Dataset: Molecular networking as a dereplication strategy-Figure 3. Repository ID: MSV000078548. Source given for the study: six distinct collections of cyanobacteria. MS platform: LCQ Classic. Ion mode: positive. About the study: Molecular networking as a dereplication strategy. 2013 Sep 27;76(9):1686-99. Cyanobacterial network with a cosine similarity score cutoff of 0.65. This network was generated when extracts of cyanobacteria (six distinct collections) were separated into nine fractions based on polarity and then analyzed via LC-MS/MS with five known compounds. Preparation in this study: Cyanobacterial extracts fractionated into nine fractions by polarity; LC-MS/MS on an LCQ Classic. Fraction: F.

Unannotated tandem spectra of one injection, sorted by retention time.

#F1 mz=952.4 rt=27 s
peak_list = [(296.1,3),(503.2,5),(521.0,4),(583.1,2),(615.1,100),(628.0,7),(641.3,4),(645.3,4),(670.9,5),(672.1,11),(673.2,39),(673.9,94),(675.2,5),(890.3,2),(893.2,75),(901.3,2),(902.3,3),(905.3,4),(905.9,5),(908.0,5),(919.2,36),(920.2,13),(922.3,2),(924.2,6),(934.2,11),(935.4,3),(952.2,33)]

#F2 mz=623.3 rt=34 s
peak_list = [(338.1,2),(493.5,1),(494.2,62),(495.1,19),(507.9,1),(522.0,45),(522.9,10),(524.3,2),(537.3,1),(577.2,3),(578.0,3),(580.2,7),(580.9,1),(594.9,6),(596.1,37),(608.2,4),(609.3,2),(623.1,100)]

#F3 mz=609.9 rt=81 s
peak_list = [(238.5,5),(266.9,22),(268.7,9),(284.8,12),(298.7,17),(307.5,27),(321.7,3),(324.4,6),(354.8,100),(367.5,20),(397.7,7),(409.4,8),(414.8,8),(464.1,8),(468.2,8),(576.7,7),(581.4,8),(588.6,17)]

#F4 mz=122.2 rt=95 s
peak_list = [(101.6,19),(104.9,12),(109.0,1),(110.4,24),(117.9,1),(122.1,100)]

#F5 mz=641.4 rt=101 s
peak_list = [(209.0,7),(220.7,12),(223.0,7),(263.1,7),(277.0,6),(322.9,5),(329.1,5),(347.2,6),(357.1,6),(364.0,12),(409.2,6),(414.8,7),(427.1,5),(441.1,5),(457.1,7),(482.9,15),(507.1,9),(525.1,10),(527.1,9),(531.0,11),(535.1,7),(545.1,8),(549.1,100),(563.1,47),(581.1,13),(605.0,7),(623.1,73),(641.3,7)]

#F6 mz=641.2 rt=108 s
peak_list = [(208.9,8),(221.0,10),(234.9,9),(249.1,6),(274.9,7),(287.1,10),(289.1,5),(291.0,7),(292.8,5),(300.9,6),(346.9,7),(364.1,6),(373.0,12),(374.8,7),(377.2,16),(390.9,7),(423.1,8),(440.7,6),(483.2,7),(535.0,11),(545.1,6),(549.1,100),(563.2,39),(581.1,35),(585.2,5),(605.0,5),(623.1,77),(641.3,9)]

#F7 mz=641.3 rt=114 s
peak_list = [(207.2,6),(220.8,21),(233.1,12),(245.9,10),(275.0,6),(276.9,11),(288.6,8),(291.1,9),(302.9,22),(355.0,7),(358.8,7),(377.2,6),(383.2,15),(389.3,6),(425.1,7),(461.0,11),(482.9,6),(507.0,19),(520.1,8),(535.1,7),(545.2,24),(549.1,100),(563.2,39),(581.2,25),(585.4,6),(605.0,6),(623.1,64),(641.2,14)]

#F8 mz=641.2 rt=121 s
peak_list = [(220.8,8),(234.8,5),(247.0,6),(257.0,5),(262.9,5),(265.4,5),(288.8,8),(305.2,9),(321.0,8),(335.0,6),(350.8,6),(359.1,6),(377.2,29),(399.3,6),(431.3,9),(474.7,5),(503.3,6),(531.0,11),(545.2,9),(548.4,12),(549.2,100),(563.3,36),(581.1,37),(582.1,7),(623.2,44),(623.9,5),(634.5,16),(641.1,5)]

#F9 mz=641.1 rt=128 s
peak_list = [(206.4,19),(220.1,12),(225.4,17),(239.1,10),(268.8,10),(279.5,8),(285.0,19),(336.9,26),(339.0,8),(373.1,23),(381.0,13),(387.0,9),(401.0,41),(432.5,27),(443.2,13),(447.5,21),(453.3,14),(457.3,12),(461.1,29),(471.1,20),(507.4,22),(531.9,17),(549.2,97),(554.9,19),(563.0,25),(581.2,14),(623.3,100),(628.8,39)]

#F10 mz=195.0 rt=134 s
peak_list = [(88.7,8),(129.8,4),(132.7,30),(133.8,3),(137.9,100),(138.9,3),(150.9,3),(176.9,13),(195.0,22)]

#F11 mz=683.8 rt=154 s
peak_list = [(241.2,2),(268.7,2),(284.7,9),(325.3,3),(340.8,4),(342.3,4),(354.7,6),(358.3,34),(365.5,3),(372.5,4),(381.4,35),(428.7,100),(460.2,5),(472.4,3),(675.0,4)]

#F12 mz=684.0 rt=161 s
peak_list = [(221.0,3),(238.2,3),(325.1,5),(342.3,4),(354.8,15),(358.5,59),(372.6,5),(381.5,23),(383.5,3),(428.8,100),(460.7,3)]

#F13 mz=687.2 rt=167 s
peak_list = [(229.3,14),(284.9,27),(293.8,10),(296.6,12),(310.7,15),(314.6,17),(318.0,21),(342.4,11),(358.8,37),(359.7,9),(360.6,21),(361.6,75),(366.9,21),(367.6,12),(381.6,13),(382.3,11),(383.6,25),(385.1,12),(428.9,43),(429.8,37),(430.7,75),(431.9,100),(463.4,13),(590.9,26),(664.5,12),(669.8,11),(678.5,21),(687.1,11)]

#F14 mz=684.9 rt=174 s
peak_list = [(199.2,3),(238.5,3),(268.9,3),(284.8,7),(298.7,3),(299.6,2),(312.2,2),(326.4,3),(342.3,6),(354.7,13),(356.3,4),(357.8,3),(358.5,54),(359.4,15),(365.4,3),(372.7,3),(381.5,35),(382.5,7),(428.7,100),(429.7,26),(590.5,2),(680.0,2)]

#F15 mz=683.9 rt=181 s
peak_list = [(238.6,3),(285.2,3),(297.5,5),(298.5,9),(307.7,6),(325.3,7),(342.6,12),(354.9,38),(358.5,77),(364.8,3),(372.6,10),(380.9,10),(381.6,29),(397.3,3),(399.1,2),(418.5,7),(428.7,100),(446.6,5),(503.5,2),(573.5,3),(654.2,7)]

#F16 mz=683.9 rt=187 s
peak_list = [(247.6,3),(281.2,4),(284.6,3),(307.6,4),(354.8,19),(357.6,9),(358.5,30),(365.2,3),(380.8,3),(381.5,34),(428.0,3),(428.7,100),(448.1,3)]

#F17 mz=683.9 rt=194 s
peak_list = [(224.9,5),(238.4,2),(268.9,5),(284.7,4),(296.5,2),(307.7,9),(324.9,5),(342.6,4),(354.8,21),(358.5,65),(380.8,3),(381.5,38),(428.8,100),(485.8,3),(648.8,2)]

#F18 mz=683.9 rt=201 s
peak_list = [(224.2,8),(238.6,6),(284.8,5),(298.5,4),(307.5,3),(325.1,7),(354.8,13),(357.8,3),(358.5,61),(365.2,4),(380.8,3),(381.5,28),(428.7,100)]

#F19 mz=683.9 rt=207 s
peak_list = [(238.3,2),(252.2,3),(284.7,8),(298.4,5),(321.5,4),(342.0,3),(354.9,6),(357.6,7),(358.6,59),(365.4,8),(380.7,4),(381.4,30),(428.7,100),(444.6,3),(620.4,2),(655.6,2)]

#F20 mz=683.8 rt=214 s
peak_list = [(282.6,4),(284.7,6),(298.6,2),(342.7,3),(354.9,11),(356.4,2),(358.5,74),(365.4,10),(366.6,2),(380.5,7),(381.5,44),(382.2,4),(428.7,100),(446.9,3)]

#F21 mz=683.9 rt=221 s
peak_list = [(268.9,3),(284.5,2),(292.2,2),(298.3,2),(342.6,2),(354.6,11),(358.4,43),(365.3,4),(381.5,25),(428.7,100),(665.2,2)]

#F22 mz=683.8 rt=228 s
peak_list = [(267.1,4),(268.8,3),(298.8,3),(325.1,4),(354.7,17),(357.8,4),(358.5,54),(381.5,22),(418.2,2),(428.8,100),(488.5,4),(562.9,3),(615.1,3)]

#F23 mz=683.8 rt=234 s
peak_list = [(238.6,3),(284.4,3),(298.8,3),(354.9,9),(357.7,2),(358.5,53),(365.4,3),(380.4,2),(381.5,27),(382.7,2),(399.0,4),(428.7,100),(445.1,4),(651.5,5)]

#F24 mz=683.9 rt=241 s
peak_list = [(284.5,5),(298.6,4),(307.7,2),(325.0,8),(341.5,2),(342.3,3),(354.8,13),(356.4,4),(358.5,53),(364.3,3),(365.4,2),(380.6,7),(381.4,36),(428.8,100),(444.6,3)]

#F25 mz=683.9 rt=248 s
peak_list = [(208.9,3),(238.4,2),(284.6,3),(298.3,5),(302.6,2),(325.3,6),(342.1,4),(354.7,8),(358.4,39),(365.5,9),(381.4,28),(428.7,100),(489.0,4),(517.1,2),(606.2,2)]

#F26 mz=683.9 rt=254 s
peak_list = [(268.8,2),(298.6,6),(324.8,3),(342.2,5),(354.8,10),(358.4,54),(365.3,6),(380.8,9),(381.5,20),(428.8,100),(446.4,3)]

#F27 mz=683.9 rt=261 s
peak_list = [(237.7,3),(266.9,2),(283.7,2),(284.6,2),(298.5,3),(325.4,3),(354.8,6),(357.9,8),(358.5,45),(381.5,29),(428.7,100)]

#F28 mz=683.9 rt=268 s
peak_list = [(266.9,2),(284.7,7),(295.1,2),(298.4,3),(307.6,3),(325.2,4),(342.2,3),(354.9,19),(357.8,10),(358.5,62),(365.3,2),(381.4,36),(428.8,100)]

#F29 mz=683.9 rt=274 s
peak_list = [(298.7,2),(341.9,3),(354.8,12),(358.5,51),(381.4,25),(418.4,2),(428.7,100)]

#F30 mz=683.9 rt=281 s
peak_list = [(224.6,3),(231.8,2),(298.6,2),(307.5,4),(325.2,3),(334.7,2),(354.8,15),(358.5,43),(365.1,6),(381.3,40),(397.1,2),(428.7,100)]

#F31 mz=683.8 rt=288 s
peak_list = [(268.8,5),(282.6,4),(292.0,2),(321.2,4),(325.2,2),(341.7,2),(342.4,2),(354.8,14),(357.2,2),(358.4,43),(365.4,8),(381.4,34),(382.4,3),(399.3,2),(414.9,2),(428.8,100),(444.8,7)]

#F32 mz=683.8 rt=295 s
peak_list = [(284.6,5),(298.7,3),(325.1,8),(342.4,5),(344.6,3),(354.8,8),(358.5,52),(365.2,7),(381.4,30),(399.0,4),(428.8,100),(446.6,3)]

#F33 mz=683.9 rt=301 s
peak_list = [(238.5,4),(292.2,3),(298.3,3),(325.1,3),(342.4,5),(354.8,13),(357.4,8),(358.5,58),(369.4,4),(381.5,41),(395.2,2),(428.0,4),(428.7,100)]

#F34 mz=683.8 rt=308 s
peak_list = [(268.7,4),(294.7,2),(296.3,2),(298.7,5),(307.9,2),(325.1,8),(341.9,4),(354.8,10),(358.5,51),(380.9,8),(381.6,34),(382.6,2),(394.6,2),(400.7,2),(428.8,100)]

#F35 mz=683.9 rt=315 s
peak_list = [(238.5,5),(284.6,2),(294.8,3),(321.8,3),(325.2,2),(346.4,2),(354.8,14),(357.7,2),(358.5,69),(365.2,3),(381.4,21),(428.7,100)]

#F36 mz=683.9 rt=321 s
peak_list = [(238.3,2),(249.4,2),(294.5,2),(321.7,2),(325.0,2),(342.3,5),(354.8,10),(357.9,12),(358.6,36),(365.4,5),(381.5,25),(428.7,100)]

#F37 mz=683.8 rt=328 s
peak_list = [(269.0,4),(284.6,6),(298.5,3),(307.7,6),(325.1,5),(342.5,4),(354.8,11),(358.5,34),(381.4,26),(418.3,3),(428.8,100)]

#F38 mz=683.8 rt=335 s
peak_list = [(226.6,4),(282.3,4),(284.6,4),(298.3,2),(307.6,3),(325.1,7),(342.2,4),(354.7,17),(357.9,4),(358.5,49),(365.1,3),(380.9,7),(381.5,26),(428.8,100),(446.7,3),(664.9,2)]

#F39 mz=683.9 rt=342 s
peak_list = [(238.5,3),(321.6,2),(354.8,8),(357.7,3),(358.5,46),(381.4,17),(428.7,100)]

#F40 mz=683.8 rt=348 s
peak_list = [(284.7,4),(294.0,2),(307.3,4),(309.2,5),(342.2,3),(354.8,14),(357.9,4),(358.6,41),(381.5,30),(428.0,2),(428.7,100),(446.7,3)]

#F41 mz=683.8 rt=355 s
peak_list = [(224.5,3),(238.5,5),(268.9,2),(284.6,2),(325.0,6),(339.5,2),(341.4,3),(342.4,4),(354.8,13),(357.7,4),(358.5,62),(359.2,3),(363.9,4),(364.5,2),(380.8,6),(381.6,24),(428.8,100),(446.4,5)]

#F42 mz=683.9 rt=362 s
peak_list = [(238.6,2),(268.7,2),(284.7,4),(291.9,4),(298.2,2),(325.1,5),(342.4,3),(354.7,14),(358.4,44),(365.2,2),(381.4,37),(382.5,2),(428.8,100),(441.5,3),(444.4,4),(523.4,2)]

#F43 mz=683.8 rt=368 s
peak_list = [(268.7,2),(284.6,3),(294.8,3),(307.8,3),(342.4,2),(354.9,14),(357.3,4),(358.5,57),(380.2,2),(381.4,35),(428.8,100),(441.2,2),(442.7,2)]

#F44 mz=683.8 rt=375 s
peak_list = [(240.9,9),(301.0,2),(307.8,6),(325.2,9),(342.5,4),(354.6,5),(358.5,49),(365.6,3),(380.4,3),(381.5,41),(399.0,2),(428.7,100),(444.7,3),(446.3,9)]

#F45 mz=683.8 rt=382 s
peak_list = [(224.6,3),(238.7,3),(284.7,6),(298.6,3),(325.1,10),(354.8,11),(357.4,2),(358.4,65),(365.0,5),(366.3,2),(381.2,39),(382.4,3),(418.8,2),(428.8,100),(446.0,3),(488.8,2),(666.6,3)]

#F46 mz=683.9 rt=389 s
peak_list = [(238.3,4),(268.9,2),(284.7,7),(307.6,5),(321.7,3),(342.2,2),(354.8,15),(358.4,44),(380.9,8),(381.5,21),(428.8,100),(444.8,3),(624.0,3)]

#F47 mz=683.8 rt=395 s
peak_list = [(238.6,5),(268.9,3),(284.6,3),(298.5,3),(300.3,3),(307.6,3),(325.0,5),(342.4,7),(354.9,12),(356.3,4),(357.7,5),(358.5,45),(380.6,7),(381.5,31),(384.1,2),(428.8,100)]

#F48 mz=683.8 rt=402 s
peak_list = [(240.9,3),(284.7,4),(321.4,3),(342.4,4),(354.8,14),(357.3,3),(358.5,57),(381.4,34),(382.4,9),(428.8,100),(445.0,3),(488.3,4)]

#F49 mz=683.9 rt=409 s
peak_list = [(284.6,3),(298.5,2),(307.8,5),(321.4,5),(342.6,3),(354.7,12),(357.6,3),(358.4,37),(365.2,5),(381.3,22),(428.8,100),(444.3,2)]

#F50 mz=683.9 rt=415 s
peak_list = [(238.4,4),(284.8,2),(298.7,8),(325.1,3),(354.8,11),(358.4,67),(365.3,10),(369.4,5),(380.7,4),(381.5,36),(428.8,100)]

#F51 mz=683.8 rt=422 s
peak_list = [(298.6,3),(307.7,4),(312.5,2),(321.6,2),(325.1,3),(342.3,10),(354.9,14),(358.4,62),(365.4,9),(372.3,5),(380.9,9),(381.5,41),(382.6,2),(428.1,5),(428.8,100),(450.4,2)]
